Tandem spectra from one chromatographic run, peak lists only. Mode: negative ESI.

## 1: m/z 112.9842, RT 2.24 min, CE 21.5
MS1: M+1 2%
68.9942, 100.00 | 112.9842, 9.17 | 71.0608, 1.09

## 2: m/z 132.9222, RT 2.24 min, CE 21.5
115.9194, 100.00 | 132.9222, 18.82 | 100.9322, 10.50 | 116.9195, 5.15

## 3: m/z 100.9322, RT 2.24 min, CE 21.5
100.9321, 100.00 | 99.9243, 29.71 | 100.9246, 26.86 | 100.9648, 0.75 | 100.9025, 0.57

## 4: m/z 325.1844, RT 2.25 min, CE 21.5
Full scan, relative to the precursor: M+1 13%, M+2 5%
325.1843, 100.00 | 183.0125, 0.81

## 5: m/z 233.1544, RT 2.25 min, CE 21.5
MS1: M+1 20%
233.1543, 100.00 | 83.0486, 1.45 | 188.9422, 0.72 | 129.0176, 0.68 | 99.0074, 0.51 | 159.0651, 0.51

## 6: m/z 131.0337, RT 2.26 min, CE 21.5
113.9249, 100.00 | 99.9244, 28.71 | 87.0438, 23.50 | 85.0644, 11.97 | 131.0340, 8.84 | 98.9376, 7.06 | 99.9300, 4.88 | 59.0122, 4.38 | 95.9798, 3.76

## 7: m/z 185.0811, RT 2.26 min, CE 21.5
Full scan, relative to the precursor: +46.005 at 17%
141.0908, 100.00 | 185.0813, 67.19 | 156.8941, 26.81 | 140.8985, 21.36 | 125.0959, 11.52 | 123.0804, 9.08 | 99.9241, 7.03 | 120.9781, 6.01 | 177.8573, 6.00 | 71.9546, 5.63 | 141.9037, 5.50

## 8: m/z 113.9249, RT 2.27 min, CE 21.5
113.9249, 100.00 | 68.9942, 17.88 | 69.9976, 16.00 | 97.9299, 11.27 | 69.9480, 0.79

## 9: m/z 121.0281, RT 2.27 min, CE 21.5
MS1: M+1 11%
121.0281, 100.00 | 94.0285, 3.34

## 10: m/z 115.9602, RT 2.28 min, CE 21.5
99.9243, 100.00 | 100.9246, 4.97 | 115.9578, 4.80

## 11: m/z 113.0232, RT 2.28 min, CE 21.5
68.9942, 100.00

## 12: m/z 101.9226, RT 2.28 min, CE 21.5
99.9243, 100.00 | 101.9227, 39.21 | 90.1008, 1.16

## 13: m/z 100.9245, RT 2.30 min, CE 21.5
100.9321, 100.00 | 99.9243, 32.08 | 100.9246, 26.98 | 100.9660, 0.72

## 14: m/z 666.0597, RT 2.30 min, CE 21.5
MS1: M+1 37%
666.0602, 100.00 | 74.0083, 4.54 | 62.0527, 3.42 | 467.2018, 3.22 | 170.0104, 2.94 | 372.9254, 2.93 | 181.9456, 2.89

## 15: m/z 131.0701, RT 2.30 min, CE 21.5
113.9249, 100.00 | 99.9243, 36.30 | 131.0699, 23.29 | 87.0436, 16.22 | 71.0445, 10.64 | 71.0487, 8.80 | 85.0643, 6.59 | 98.9376, 4.10 | 72.9768, 2.97 | 75.9375, 2.87

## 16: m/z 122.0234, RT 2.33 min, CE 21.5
122.0233, 100.00 | 69.7974, 73.83 | 94.0285, 32.67 | 97.4624, 6.32 | 59.5985, 5.99

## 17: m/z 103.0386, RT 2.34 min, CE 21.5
100.9246, 100.00 | 57.0330, 59.34 | 103.0387, 52.81 | 99.9241, 17.26

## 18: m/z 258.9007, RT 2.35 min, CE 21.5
200.8581, 100.00 | 99.9241, 4.77 | 70.0808, 2.35

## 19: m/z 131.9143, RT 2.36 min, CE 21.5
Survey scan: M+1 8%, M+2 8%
115.9193, 100.00 | 99.9243, 6.78 | 100.9321, 6.51

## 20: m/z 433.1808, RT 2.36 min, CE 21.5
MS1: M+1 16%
433.1812, 100.00 | 152.9948, 35.60 | 117.8760, 2.37 | 293.0234, 1.98

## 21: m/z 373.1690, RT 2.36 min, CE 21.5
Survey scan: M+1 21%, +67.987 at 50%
129.0545, 100.00 | 295.1367, 54.54 | 238.0669, 43.90 | 287.3599, 19.38 | 108.1023, 17.16 | 254.8956, 17.10 | 234.9638, 16.74

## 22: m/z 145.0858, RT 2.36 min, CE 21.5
115.9193, 100.00 | 100.9321, 85.30 | 116.9194, 10.16 | 101.9322, 9.09 | 99.9245, 7.06 | 116.9269, 2.86 | 101.0595, 2.51 | 145.0856, 1.81 | 141.8396, 1.47 | 101.9611, 1.44

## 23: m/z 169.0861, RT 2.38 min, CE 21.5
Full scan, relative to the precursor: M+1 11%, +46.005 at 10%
125.0958, 100.00 | 169.0859, 37.38 | 125.0594, 5.31 | 71.0486, 5.19 | 97.0640, 3.54 | 162.8950, 2.90 | 126.0985, 2.46

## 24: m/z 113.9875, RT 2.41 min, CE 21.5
68.9942, 100.00 | 97.9298, 80.33 | 69.9976, 78.83 | 113.9874, 21.64 | 87.8687, 4.80

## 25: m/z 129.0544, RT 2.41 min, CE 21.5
99.9245, 100.00 | 129.0548, 48.90 | 85.0283, 41.97 | 125.0840, 26.73 | 84.9835, 26.51

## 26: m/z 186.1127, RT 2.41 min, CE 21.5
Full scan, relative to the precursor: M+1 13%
186.1126, 100.00 | 125.0958, 61.04 | 70.0344, 27.42 | 158.8919, 7.83 | 142.8970, 5.75 | 99.9241, 5.11 | 139.8879, 4.45 | 158.9836, 3.05 | 112.0195, 2.76

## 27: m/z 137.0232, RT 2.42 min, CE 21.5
137.0232, 100.00 | 93.0330, 91.08 | 101.9719, 12.38

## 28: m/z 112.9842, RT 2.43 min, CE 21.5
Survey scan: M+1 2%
68.9942, 100.00 | 112.9842, 9.26 | 71.0602, 1.11

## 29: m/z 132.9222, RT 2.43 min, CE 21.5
115.9193, 100.00 | 132.9221, 19.02 | 100.9321, 10.21 | 116.9197, 3.87 | 116.9270, 1.02

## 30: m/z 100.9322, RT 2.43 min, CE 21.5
100.9321, 100.00 | 99.9243, 24.66 | 100.9246, 22.92 | 100.9641, 0.83

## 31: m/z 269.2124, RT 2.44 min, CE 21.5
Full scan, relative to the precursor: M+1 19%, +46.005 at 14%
269.2123, 100.00 | 192.9393, 2.62 | 225.1504, 2.58

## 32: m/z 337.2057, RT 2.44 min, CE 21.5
337.2056, 100.00 | 246.8238, 10.39 | 202.9225, 1.80 | 55.9779, 1.59 | 100.1098, 1.48

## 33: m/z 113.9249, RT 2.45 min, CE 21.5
113.9249, 100.00 | 69.9975, 13.24 | 68.9942, 13.13 | 97.9298, 11.33 | 60.9141, 0.75 | 60.0132, 0.70

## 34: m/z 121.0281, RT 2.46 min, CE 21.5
121.0282, 100.00 | 70.0255, 15.00 | 70.0296, 2.51 | 94.0285, 2.20 | 62.9864, 1.49

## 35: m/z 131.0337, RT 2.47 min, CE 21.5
113.9249, 100.00 | 99.9243, 40.21 | 87.0437, 36.87 | 131.0335, 17.94 | 85.0644, 13.88 | 60.9628, 5.05

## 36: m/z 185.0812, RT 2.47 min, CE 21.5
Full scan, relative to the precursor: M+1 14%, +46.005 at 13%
141.0909, 100.00 | 185.0810, 88.72 | 140.8985, 25.63 | 125.0956, 25.59 | 156.8937, 25.10 | 123.0801, 14.44 | 99.9243, 12.66 | 175.1426, 6.70 | 97.0642, 6.66 | 63.0875, 6.54

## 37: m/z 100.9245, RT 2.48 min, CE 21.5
100.9321, 100.00 | 99.9243, 35.28 | 100.9246, 28.54 | 100.9636, 0.59 | 100.8969, 0.54

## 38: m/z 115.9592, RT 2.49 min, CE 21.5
99.9243, 100.00 | 70.9392, 7.62 | 115.9608, 5.17

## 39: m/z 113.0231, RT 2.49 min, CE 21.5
68.9942, 100.00 | 70.6682, 1.18

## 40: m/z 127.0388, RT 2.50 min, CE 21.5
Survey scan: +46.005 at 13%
127.0384, 100.00 | 83.0488, 94.23 | 51.0820, 77.18

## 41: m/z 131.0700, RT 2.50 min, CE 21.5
113.9249, 100.00 | 99.9244, 50.44 | 131.0700, 25.42 | 87.0437, 23.34 | 85.0641, 10.53 | 98.9378, 7.49

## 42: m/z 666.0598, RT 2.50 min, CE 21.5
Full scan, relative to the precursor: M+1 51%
666.0594, 100.00 | 74.0083, 3.38 | 495.6908, 3.11 | 358.6939, 3.04 | 201.2190, 2.92 | 345.1240, 2.87 | 155.9845, 2.78

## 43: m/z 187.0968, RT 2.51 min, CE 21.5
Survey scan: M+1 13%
187.0968, 100.00 | 125.0959, 43.31 | 159.8932, 7.45 | 113.9249, 5.41 | 71.0271, 5.30 | 158.8922, 5.17 | 142.8973, 4.05 | 143.8975, 3.19 | 115.9194, 2.99 | 99.9242, 2.73 | 169.0861, 2.52 | 126.0991, 2.31 | 98.9376, 1.83 | 116.9270, 1.46 | 106.0280, 1.45 | 111.0325, 1.36 | 62.0799, 1.28

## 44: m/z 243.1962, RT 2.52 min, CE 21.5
243.1965, 100.00 | 199.8507, 25.93 | 198.8648, 12.35 | 59.0124, 9.36 | 184.8633, 9.20 | 174.9558, 7.92 | 50.9568, 4.49 | 112.9839, 4.43 | 141.8467, 4.20

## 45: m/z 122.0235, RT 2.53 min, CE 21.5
122.0232, 100.00 | 94.0282, 32.28 | 88.0532, 7.30 | 86.9433, 7.20

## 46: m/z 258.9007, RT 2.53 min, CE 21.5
200.8582, 100.00 | 99.9242, 5.52 | 70.5888, 1.38

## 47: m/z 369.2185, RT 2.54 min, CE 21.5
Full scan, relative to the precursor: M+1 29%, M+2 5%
295.1812, 100.00 | 233.1654, 66.59 | 58.9707, 44.16

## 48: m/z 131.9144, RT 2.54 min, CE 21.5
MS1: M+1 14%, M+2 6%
115.9193, 100.00 | 99.9244, 6.81 | 100.9322, 6.19

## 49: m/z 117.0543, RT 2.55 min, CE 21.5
99.9243, 100.00 | 100.9243, 18.61 | 73.0279, 5.22

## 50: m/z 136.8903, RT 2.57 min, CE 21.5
136.8905, 100.00 | 93.0331, 6.38 | 99.9243, 1.98 | 58.9648, 1.55 | 130.0307, 1.43

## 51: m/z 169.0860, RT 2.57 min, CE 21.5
125.0958, 100.00 | 169.0860, 33.86 | 125.0598, 5.77 | 97.0645, 5.29 | 71.0487, 4.52 | 85.9411, 3.56 | 141.0912, 3.20 | 100.8748, 2.98 | 69.0332, 2.72

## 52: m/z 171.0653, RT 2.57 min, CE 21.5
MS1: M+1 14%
127.0751, 100.00 | 171.0658, 37.99 | 113.9249, 12.77 | 109.0645, 12.22 | 115.9191, 11.30 | 126.9087, 9.76 | 127.1112, 9.58 | 112.0526, 9.44 | 150.0145, 9.14 | 111.0282, 8.36 | 97.9297, 8.15 | 114.9323, 7.60 | 79.0200, 7.24 | 56.0304, 6.41

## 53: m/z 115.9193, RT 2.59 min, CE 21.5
115.9193, 100.00 | 99.9243, 10.79 | 70.4446, 1.87

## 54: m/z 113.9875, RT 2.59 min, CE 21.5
68.9942, 100.00 | 69.9976, 90.02 | 97.9299, 86.30 | 113.9875, 19.92 | 109.9944, 4.96

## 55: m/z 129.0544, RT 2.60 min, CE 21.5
99.9242, 100.00 | 129.0543, 75.39 | 85.0280, 59.38 | 84.9837, 29.17 | 101.0231, 25.10 | 87.9926, 21.88

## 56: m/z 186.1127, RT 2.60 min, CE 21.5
186.1125, 100.00 | 125.0958, 72.02 | 71.0624, 8.24 | 158.8914, 8.22 | 142.8971, 6.95 | 71.0584, 5.73 | 142.0945, 4.61 | 141.9036, 3.11

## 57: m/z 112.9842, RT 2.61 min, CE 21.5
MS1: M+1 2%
68.9942, 100.00 | 112.9842, 8.25 | 71.0603, 1.27

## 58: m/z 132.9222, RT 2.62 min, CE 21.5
115.9193, 100.00 | 132.9222, 19.40 | 100.9321, 9.48 | 116.9195, 4.92

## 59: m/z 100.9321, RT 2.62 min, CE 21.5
100.9321, 100.00 | 99.9243, 30.71 | 100.9246, 26.71 | 100.9653, 0.76 | 100.9020, 0.71 | 100.8953, 0.52

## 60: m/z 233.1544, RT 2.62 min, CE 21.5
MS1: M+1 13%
233.1543, 100.00 | 83.0486, 1.29 | 188.9419, 1.13 | 129.0181, 0.60 | 186.9211, 0.56 | 59.0409, 0.56 | 99.0075, 0.55 | 51.0566, 0.51

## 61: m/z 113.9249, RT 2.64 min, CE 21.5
113.9248, 100.00 | 68.9942, 15.75 | 69.9975, 13.64 | 97.9298, 11.51 | 55.8991, 0.79

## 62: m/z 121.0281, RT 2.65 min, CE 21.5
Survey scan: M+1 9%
121.0281, 100.00 | 69.9544, 18.70 | 94.0284, 4.22 | 110.1352, 1.97 | 106.8791, 1.65 | 100.9671, 1.64

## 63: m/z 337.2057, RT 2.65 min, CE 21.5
337.2054, 100.00 | 246.8231, 18.63 | 70.8865, 16.36 | 70.8807, 3.99 | 320.2298, 3.96 | 309.8307, 3.72 | 315.7723, 3.40 | 259.2969, 3.28 | 249.1573, 3.20 | 82.9345, 3.10 | 59.8953, 2.98 | 152.9265, 2.97 | 169.2173, 2.96 | 64.9370, 2.93

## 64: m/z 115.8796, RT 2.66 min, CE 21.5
99.9243, 100.00 | 115.8779, 5.60

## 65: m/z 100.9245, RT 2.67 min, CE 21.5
100.9246, 100.00 | 83.9295, 2.17

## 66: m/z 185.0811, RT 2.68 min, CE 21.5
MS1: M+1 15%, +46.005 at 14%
141.0909, 100.00 | 185.0812, 86.33 | 156.8934, 46.09 | 140.8987, 24.38 | 125.0962, 17.22 | 99.9244, 16.15 | 97.0642, 9.48 | 116.9267, 9.38 | 76.9633, 8.15 | 57.0147, 7.42

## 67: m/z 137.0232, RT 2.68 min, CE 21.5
137.0231, 100.00 | 93.0329, 92.07 | 59.0827, 18.19

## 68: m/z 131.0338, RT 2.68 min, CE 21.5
113.9248, 100.00 | 99.9244, 31.42 | 87.0435, 20.17 | 131.0336, 14.76 | 85.0645, 6.41 | 98.9375, 4.88 | 52.0796, 4.22

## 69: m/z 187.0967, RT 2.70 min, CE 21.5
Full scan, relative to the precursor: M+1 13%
187.0968, 100.00 | 125.0958, 47.90 | 71.0283, 6.98 | 159.8929, 5.78 | 142.8971, 4.17 | 126.0993, 3.63 | 113.9248, 3.62 | 158.8924, 3.57 | 115.9192, 2.81 | 143.8974, 2.71 | 99.9242, 2.67 | 169.0864, 2.46 | 98.9377, 2.21 | 116.9268, 1.55 | 97.9295, 1.40 | 52.0029, 1.34 | 120.8454, 1.31 | 125.0602, 1.19

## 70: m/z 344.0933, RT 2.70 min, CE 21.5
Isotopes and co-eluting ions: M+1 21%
69.0390, 100.00 | 299.0952, 91.85 | 69.0348, 88.87 | 99.9242, 83.25 | 149.9359, 50.68 | 115.9193, 47.53 | 144.9223, 36.45 | 193.9260, 21.06 | 209.8669, 17.04 | 100.9321, 13.99 | 258.2581, 10.58 | 147.1528, 8.15 | 116.9269, 7.96 | 172.1951, 7.63 | 161.1653, 7.04

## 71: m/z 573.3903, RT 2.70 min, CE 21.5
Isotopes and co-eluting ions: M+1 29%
513.3688, 100.00 | 288.2925, 79.05 | 57.0422, 6.41 | 288.2601, 3.69 | 573.3934, 2.72 | 513.5170, 2.22 | 401.9772, 2.06 | 542.6376, 2.05 | 271.7895, 2.02

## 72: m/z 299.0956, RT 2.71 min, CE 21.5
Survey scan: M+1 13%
299.0955, 100.00 | 116.9271, 16.50 | 255.1053, 3.08 | 115.9195, 2.63 | 199.8498, 1.99 | 99.9243, 1.91 | 75.0074, 1.55 | 208.8666, 1.54 | 197.8564, 1.49

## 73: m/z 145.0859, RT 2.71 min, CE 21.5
115.9193, 100.00 | 100.9321, 86.38 | 101.9323, 11.35 | 116.9194, 10.01 | 99.9242, 8.83 | 116.9272, 3.97 | 83.0487, 2.96 | 101.0591, 1.75 | 99.0798, 1.37 | 145.0860, 1.32

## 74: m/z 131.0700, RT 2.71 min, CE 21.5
113.9249, 100.00 | 99.9243, 40.41 | 131.0700, 21.37 | 87.0436, 21.34 | 85.0642, 9.92 | 107.8838, 3.20 | 73.9026, 3.16

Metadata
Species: Solanum lycopersicum
MS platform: Thermo Q Exactive Plus Orbitrap
Run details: strain: Moneymaker; material: roots; method: C30 reversed phase, negative mode; treatment: hypoxia (48 h waterlogging); extract: isopropanol/chloroform/methanol lipid extraction; chromatography: Reversed phase; Thermo Accucore C30 (150 x 2.1mm,2.6um)
Dataset: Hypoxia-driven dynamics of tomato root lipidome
